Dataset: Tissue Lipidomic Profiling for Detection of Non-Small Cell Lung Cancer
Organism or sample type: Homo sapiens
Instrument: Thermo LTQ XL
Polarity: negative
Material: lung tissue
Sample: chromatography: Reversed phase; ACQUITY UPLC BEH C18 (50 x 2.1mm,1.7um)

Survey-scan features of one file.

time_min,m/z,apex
6.97,226.8010,1.3e5
6.97,895.5718,1.2e5
7.00,765.5284,1.0e6
7.00,455.1024,2.7e5
7.00,244.0674,2.6e5
7.00,221.0245,8.8e4
7.00,204.9566,8.6e4
7.04,146.0237,6.7e5
7.04,154.9976,2.7e5
7.04,279.0532,2.1e5
7.04,842.5926,1.9e5
7.04,570.5112,1.8e5
7.04,897.5886,1.6e5
7.04,826.5634,1.2e5
7.04,249.0787,1.1e5
7.04,473.2831,8.0e4
7.07,265.0567,3.5e5
7.07,341.1256,2.5e5
7.07,824.5820,1.5e5
7.07,367.2645,1.3e5
7.07,196.6341,8.6e4
7.07,207.0675,8.2e4
7.11,325.0780,9.9e5
7.11,121.0282,2.1e5
7.11,721.9797,1.8e5
7.11,131.0702,8.4e4
7.11,179.0554,8.2e4
7.14,370.1406,4.2e5
7.14,822.4402,3.2e5
7.14,207.0506,1.5e5
7.14,897.3953,1.4e5
7.14,307.0674,1.3e5
7.14,217.0157,9.6e4
7.18,790.5407,9.3e5
7.18,180.6299,6.3e5
7.18,836.5067,5.4e5
7.18,881.6104,4.7e5
7.18,180.8807,2.5e5
7.18,785.5088,2.0e5
7.18,100.5120,1.9e5
7.18,900.3934,1.5e5
7.18,340.1300,1.1e5
7.18,100.5103,1.1e5
7.18,100.6234,9.3e4
7.18,118.2943,9.2e4
7.21,790.5015,7.4e5
7.21,722.4290,4.5e5
7.21,837.5846,2.4e5
7.21,303.2332,2.1e5
7.21,848.5456,1.2e5
7.24,672.4986,5.4e5
7.24,836.5834,2.0e5
7.28,763.5979,2.9e5
7.28,187.1338,2.7e5
7.28,702.5091,2.0e5
7.28,141.0196,1.7e5
7.28,187.3847,1.5e5
7.28,158.0350,1.3e5
7.32,911.5664,8.8e5
7.32,664.4186,8.0e5
7.32,816.5174,5.7e5
7.32,126.9038,5.6e5
7.32,801.5662,5.1e5
7.32,158.9745,3.1e5
7.32,731.5235,3.0e5
7.32,139.0059,2.7e5
7.32,696.4879,2.5e5
7.32,339.2003,2.4e5
7.32,265.1481,2.0e5
7.32,136.8619,1.9e5
7.32,165.0184,1.6e5
7.32,134.8935,1.5e5
7.32,735.5191,1.4e5
7.32,291.0416,1.3e5
7.32,152.0343,9.5e4
7.32,772.5288,8.8e4
7.35,626.5370,8.8e5
7.35,812.5823,7.6e5
7.35,112.9821,4.9e5
7.35,726.5716,3.1e5
7.35,579.5105,3.1e5
7.35,145.8794,2.5e5
7.35,634.5227,1.7e5
7.35,325.1847,1.7e5
7.38,621.5215,6.5e5
7.38,297.0470,2.6e5
7.38,166.0396,2.2e5
7.38,240.0591,1.7e5
7.38,195.0503,1.1e5
7.38,191.1071,1.1e5
7.42,149.0086,9.7e5
7.42,167.0367,2.0e5
7.42,387.0976,1.7e5
7.42,123.9009,1.3e5
7.42,135.0188,1.0e5
7.46,822.5879,1.8e5
7.46,824.5834,1.6e5
7.46,146.0349,1.2e5
7.49,718.5395,1.1e6
7.49,768.5327,8.2e5
7.49,850.5551,4.1e5
7.49,849.5505,4.0e5
7.49,743.5233,3.9e5
7.49,132.8667,3.9e5
7.49,194.6419,3.4e5
7.49,194.8927,1.7e5
7.49,118.9913,8.1e4
7.53,899.5662,8.7e5
7.53,625.5169,8.6e5
7.53,192.0224,5.4e5
7.53,715.5756,2.4e5
7.53,147.0287,1.4e5
7.53,203.1380,1.2e5
7.53,251.0230,1.0e5
7.56,770.5346,1.1e6
7.56,871.5718,9.9e5
7.56,134.8639,2.0e5
7.56,843.5896,1.3e5
7.56,175.0605,9.6e4
7.56,724.9118,9.5e4
7.60,752.5510,5.7e5
7.60,133.0131,4.5e5
7.60,821.5645,3.3e5
7.63,744.5558,9.4e5
7.63,735.5190,4.5e5
7.63,201.1459,3.3e5
7.63,799.5517,2.7e5
7.63,805.2033,1.6e5
7.63,201.3966,1.5e5
7.63,742.5403,1.3e5
7.67,800.5472,5.5e5
7.67,824.5478,3.1e5
7.67,854.6794,2.2e5
7.67,757.5406,1.7e5
7.67,144.0192,1.4e5
7.67,848.6038,1.4e5
7.67,754.5410,1.3e5
7.67,235.0627,1.3e5
7.67,213.6498,1.2e5
7.67,986.6555,8.2e4
7.70,746.5346,9.4e5
7.70,906.6092,5.7e5
7.70,146.0237,5.5e5
7.70,796.5476,4.4e5
7.70,922.5796,3.3e5
7.70,972.6198,3.2e5
7.70,675.4981,2.6e5
7.70,819.5201,2.2e5
7.70,844.5640,2.2e5
7.70,723.4964,1.4e5
7.74,206.9722,4.4e5
7.74,814.5973,3.1e5
7.74,774.9445,3.0e5
7.74,948.6202,1.5e5
7.77,918.6085,5.2e5
7.77,840.6104,3.0e5
7.77,772.5503,2.4e5
7.77,752.5324,2.3e5
7.77,974.6333,1.7e5
7.77,769.5045,1.4e5
7.77,878.5784,1.1e5
7.77,634.5431,1.0e5
7.77,239.0285,9.6e4
7.77,180.9725,7.7e4
7.81,928.5931,3.2e5
7.81,883.5911,2.6e5
7.81,660.5583,2.4e5
7.81,248.9604,1.6e5
7.81,225.0126,1.1e5
7.81,713.5142,8.6e4
7.81,101.5109,8.3e4
7.81,885.5965,7.9e4
7.84,649.5149,6.7e5
7.84,455.1025,5.0e5
7.84,128.0090,4.3e5
7.84,826.5977,3.1e5
7.84,341.1250,2.4e5
7.84,862.5977,2.2e5
7.84,107.0237,1.1e5
7.84,251.0352,1.1e5
7.84,904.5919,7.7e4
7.88,371.1368,1.1e6
7.88,581.5269,8.5e5
7.88,377.0859,6.6e5
7.88,1090.6465,5.7e5
7.88,404.1049,4.8e5
7.88,370.1405,2.9e5
7.88,816.5164,2.3e5
7.88,379.0829,2.3e5
7.88,727.5497,1.9e5
7.88,598.5186,1.4e5
7.88,571.4976,8.0e4
7.91,860.5419,1.8e5
7.91,244.0674,1.7e5
7.91,1066.6466,7.6e4
7.95,279.0894,4.1e5
7.95,221.0245,8.7e4
7.95,956.6242,7.9e4
7.98,862.5605,3.4e5
7.98,229.0252,2.5e5
